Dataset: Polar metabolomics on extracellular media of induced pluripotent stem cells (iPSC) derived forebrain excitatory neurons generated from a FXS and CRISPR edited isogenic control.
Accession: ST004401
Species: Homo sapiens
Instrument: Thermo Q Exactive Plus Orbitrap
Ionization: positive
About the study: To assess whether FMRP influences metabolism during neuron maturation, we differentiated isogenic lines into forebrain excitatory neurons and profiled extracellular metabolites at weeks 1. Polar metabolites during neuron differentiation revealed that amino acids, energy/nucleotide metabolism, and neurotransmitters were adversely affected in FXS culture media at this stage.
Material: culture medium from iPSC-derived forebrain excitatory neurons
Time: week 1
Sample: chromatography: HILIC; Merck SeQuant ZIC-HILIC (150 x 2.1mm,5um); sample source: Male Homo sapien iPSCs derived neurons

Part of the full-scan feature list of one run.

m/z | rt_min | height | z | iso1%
158.081 | 2.71 | 4.9e4 | - | -
159.076 | 2.71 | 4.6e4 | - | -
399.844 | 2.71 | 4.5e4 | - | -
251.054 | 2.71 | 4.4e4 | - | -
154.050 | 2.71 | 4.3e4 | - | -
400.129 | 2.73 | 3.4e5 | - | -
145.134 | 2.73 | 2.8e5 | - | -
330.060 | 2.73 | 2.4e5 | - | -
228.123 | 2.73 | 7.3e4 | - | -
182.190 | 2.73 | 7.2e4 | - | -
112.040 | 2.73 | 7.0e4 | - | -
175.144 | 2.73 | 6.4e4 | - | -
274.165 | 2.73 | 5.3e4 | - | -
111.075 | 2.73 | 4.9e4 | - | -
400.043 | 2.73 | 4.6e4 | - | -
194.104 | 2.73 | 4.0e4 | - | -
400.123 | 2.75 | 3.0e5 | - | -
423.087 | 2.75 | 2.5e5 | 1 | 19
220.083 | 2.75 | 9.5e4 | - | -
302.103 | 2.75 | 9.2e4 | - | -
133.076 | 2.75 | 8.8e4 | - | -
167.154 | 2.75 | 7.9e4 | - | -
118.090 | 2.75 | 6.8e4 | - | -
172.112 | 2.75 | 6.4e4 | - | -
226.012 | 2.75 | 6.4e4 | - | -
199.108 | 2.75 | 6.3e4 | - | -
180.077 | 2.75 | 5.2e4 | - | -
133.097 | 2.75 | 4.7e4 | - | -
197.103 | 2.75 | 4.7e4 | - | -
71.061 | 2.75 | 4.5e4 | - | -
211.108 | 2.75 | 4.1e4 | - | -
131.086 | 2.78 | 3.3e5 | - | -
174.055 | 2.78 | 1.3e5 | - | -
249.134 | 2.78 | 8.2e4 | - | -
423.182 | 2.78 | 7.7e4 | - | -
164.057 | 2.78 | 3.3e4 | - | -
360.127 | 2.80 | 1.1e5 | - | -
152.057 | 2.80 | 9.0e4 | - | -
179.120 | 2.80 | 5.7e4 | - | -
259.190 | 2.80 | 5.5e4 | - | -
